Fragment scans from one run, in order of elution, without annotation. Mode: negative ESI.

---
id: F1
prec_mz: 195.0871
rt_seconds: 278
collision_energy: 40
mz_values: [59.014, 116.928, 159.892, 176.895, 177.022, 177.904]
intensity_values: [12, 28, 6, 100, 4, 15]

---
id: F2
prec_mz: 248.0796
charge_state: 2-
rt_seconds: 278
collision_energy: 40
mz_values: [79.957, 140.935, 176.994, 184.002, 184.504, 248.080]
intensity_values: [6, 3, 9, 75, 12, 100]

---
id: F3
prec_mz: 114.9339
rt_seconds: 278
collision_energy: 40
mz_values: [71.014, 71.050, 97.931, 99.925, 114.934]
intensity_values: [1, 3, 23, 1, 100]

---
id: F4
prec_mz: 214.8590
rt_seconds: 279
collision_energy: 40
mz_values: [97.932, 114.934, 116.928, 197.836, 197.857, 214.859]
intensity_values: [5, 40, 32, 5, 100, 71]

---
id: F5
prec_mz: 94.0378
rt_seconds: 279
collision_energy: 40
mz_values: [66.035, 76.970, 94.038]
intensity_values: [5, 100, 56]

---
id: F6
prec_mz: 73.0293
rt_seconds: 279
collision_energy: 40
mz_values: [71.014, 73.029]
intensity_values: [1, 100]

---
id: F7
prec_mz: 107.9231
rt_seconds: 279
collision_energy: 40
mz_values: [99.926, 100.926, 107.924]
intensity_values: [100, 10, 4]

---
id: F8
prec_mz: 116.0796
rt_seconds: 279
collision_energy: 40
mz_values: [99.926]
intensity_values: [100]

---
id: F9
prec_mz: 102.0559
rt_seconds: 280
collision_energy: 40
mz_values: [56.978, 73.029, 102.056]
intensity_values: [5, 52, 100]

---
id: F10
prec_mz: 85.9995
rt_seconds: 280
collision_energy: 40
mz_values: [56.022, 58.090, 86.000]
intensity_values: [3, 2, 100]

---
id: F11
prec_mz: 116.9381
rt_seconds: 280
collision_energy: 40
mz_values: [99.926]
intensity_values: [100]

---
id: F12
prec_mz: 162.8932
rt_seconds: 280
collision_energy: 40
mz_values: [73.011, 78.959, 89.042, 116.921, 119.051, 121.051, 135.045, 145.891, 147.029, 162.893]
intensity_values: [2, 2, 3, 18, 2, 3, 2, 8, 2, 100]

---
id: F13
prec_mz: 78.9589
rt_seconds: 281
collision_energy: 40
mz_values: [78.919, 78.959, 79.030]
intensity_values: [5, 100, 1]

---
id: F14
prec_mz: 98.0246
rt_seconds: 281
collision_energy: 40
mz_values: [70.030, 98.025]
intensity_values: [4, 100]

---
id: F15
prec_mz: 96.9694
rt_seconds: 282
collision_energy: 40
mz_values: [78.959, 78.967, 96.970]
intensity_values: [100, 22, 17]

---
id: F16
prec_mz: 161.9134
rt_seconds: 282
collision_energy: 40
mz_values: [115.921, 161.914]
intensity_values: [100, 17]

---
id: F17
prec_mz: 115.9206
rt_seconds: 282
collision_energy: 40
mz_values: [99.926, 115.921]
intensity_values: [100, 28]

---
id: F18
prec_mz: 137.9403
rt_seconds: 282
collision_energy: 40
mz_values: [91.019, 108.022, 111.937, 137.940]
intensity_values: [4, 100, 38, 21]

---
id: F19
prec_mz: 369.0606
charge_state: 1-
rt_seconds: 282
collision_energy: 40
mz_values: [83.922, 93.875, 124.991, 126.930, 147.879]
intensity_values: [7, 6, 100, 6, 6]

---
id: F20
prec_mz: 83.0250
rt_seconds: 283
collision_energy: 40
mz_values: [55.019, 83.025]
intensity_values: [12, 100]

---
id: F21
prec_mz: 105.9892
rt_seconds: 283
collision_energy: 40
mz_values: [59.996, 64.019, 65.014, 78.959, 105.989]
intensity_values: [100, 14, 15, 72, 12]

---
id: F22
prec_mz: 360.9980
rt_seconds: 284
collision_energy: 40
mz_values: [99.926, 116.928, 199.851, 200.859]
intensity_values: [36, 100, 6, 53]

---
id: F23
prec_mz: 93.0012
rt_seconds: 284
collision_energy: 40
mz_values: [65.040, 73.011, 74.991, 76.988, 93.002]
intensity_values: [30, 62, 100, 71, 43]

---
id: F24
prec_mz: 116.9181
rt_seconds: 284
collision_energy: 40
mz_values: [99.926]
intensity_values: [100]

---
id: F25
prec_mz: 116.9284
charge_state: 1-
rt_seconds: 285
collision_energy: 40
mz_values: [100.926]
intensity_values: [100]

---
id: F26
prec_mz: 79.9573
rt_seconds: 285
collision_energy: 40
mz_values: [50.224, 53.120, 53.520, 61.988, 72.807, 79.957]
intensity_values: [2, 2, 2, 3, 2, 100]

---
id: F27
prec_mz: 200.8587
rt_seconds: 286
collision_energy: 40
mz_values: [99.926, 200.859]
intensity_values: [100, 77]

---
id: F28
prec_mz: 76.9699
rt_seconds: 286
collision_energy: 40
mz_values: [59.967, 59.985, 76.970]
intensity_values: [2, 7, 100]

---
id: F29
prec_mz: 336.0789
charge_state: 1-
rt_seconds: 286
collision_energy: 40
mz_values: [94.981, 99.926, 100.926, 116.928, 117.929, 124.991, 200.858, 201.859]
intensity_values: [5, 33, 22, 38, 20, 100, 14, 53]

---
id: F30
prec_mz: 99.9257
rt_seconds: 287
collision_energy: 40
mz_values: [58.030, 98.106, 99.926]
intensity_values: [12, 1, 100]

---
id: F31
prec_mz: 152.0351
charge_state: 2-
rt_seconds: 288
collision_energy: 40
mz_values: [50.760, 52.019, 53.988, 68.014, 74.024, 79.019, 79.957, 80.050, 80.965, 82.029, 90.923, 92.022, 94.823, 96.045, 109.016, 122.037, 124.040, 135.033, 137.020, 148.793, 152.035, 156.517, 199.162, 224.023, 276.278]
intensity_values: [1, 2, 1, 3, 2, 4, 3, 2, 2, 3, 1, 2, 1, 5, 2, 29, 11, 1, 5, 2, 100, 2, 1, 1, 2]

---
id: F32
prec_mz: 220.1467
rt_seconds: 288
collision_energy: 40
mz_values: [55.044, 82.969, 117.929, 134.069, 148.053, 150.023, 178.138, 205.123, 205.145, 220.147]
intensity_values: [1, 1, 1, 1, 4, 1, 1, 28, 2, 100]

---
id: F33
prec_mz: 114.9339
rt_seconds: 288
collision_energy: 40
mz_values: [71.050, 97.931, 114.934]
intensity_values: [4, 23, 100]

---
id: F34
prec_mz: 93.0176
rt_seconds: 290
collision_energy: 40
mz_values: [65.039, 73.011, 74.991, 76.988]
intensity_values: [33, 48, 100, 63]

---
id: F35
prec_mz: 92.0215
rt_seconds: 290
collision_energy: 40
mz_values: [59.967, 60.967, 65.015, 74.991, 75.990, 75.994, 92.022]
intensity_values: [7, 6, 6, 26, 100, 17, 15]

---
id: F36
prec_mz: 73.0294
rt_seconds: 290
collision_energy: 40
mz_values: [72.993, 73.029]
intensity_values: [3, 100]

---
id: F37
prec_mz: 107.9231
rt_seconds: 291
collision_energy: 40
mz_values: [90.924, 99.926, 100.926]
intensity_values: [5, 100, 11]

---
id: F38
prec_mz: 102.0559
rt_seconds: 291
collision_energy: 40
mz_values: [55.969, 59.025, 73.029, 102.056]
intensity_values: [5, 7, 52, 100]

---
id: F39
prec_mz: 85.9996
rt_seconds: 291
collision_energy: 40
mz_values: [86.000, 86.025, 86.033, 86.061]
intensity_values: [100, 4, 2, 2]

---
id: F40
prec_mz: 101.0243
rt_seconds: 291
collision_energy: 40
mz_values: [57.034, 101.025]
intensity_values: [100, 82]

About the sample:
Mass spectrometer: Thermo Q Exactive HF-X Orbitrap
Study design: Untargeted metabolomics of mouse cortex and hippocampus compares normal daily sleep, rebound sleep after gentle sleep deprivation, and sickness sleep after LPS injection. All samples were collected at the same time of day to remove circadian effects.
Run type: pooled QC
Method: data-dependent MS/MS, negative mode
Sample: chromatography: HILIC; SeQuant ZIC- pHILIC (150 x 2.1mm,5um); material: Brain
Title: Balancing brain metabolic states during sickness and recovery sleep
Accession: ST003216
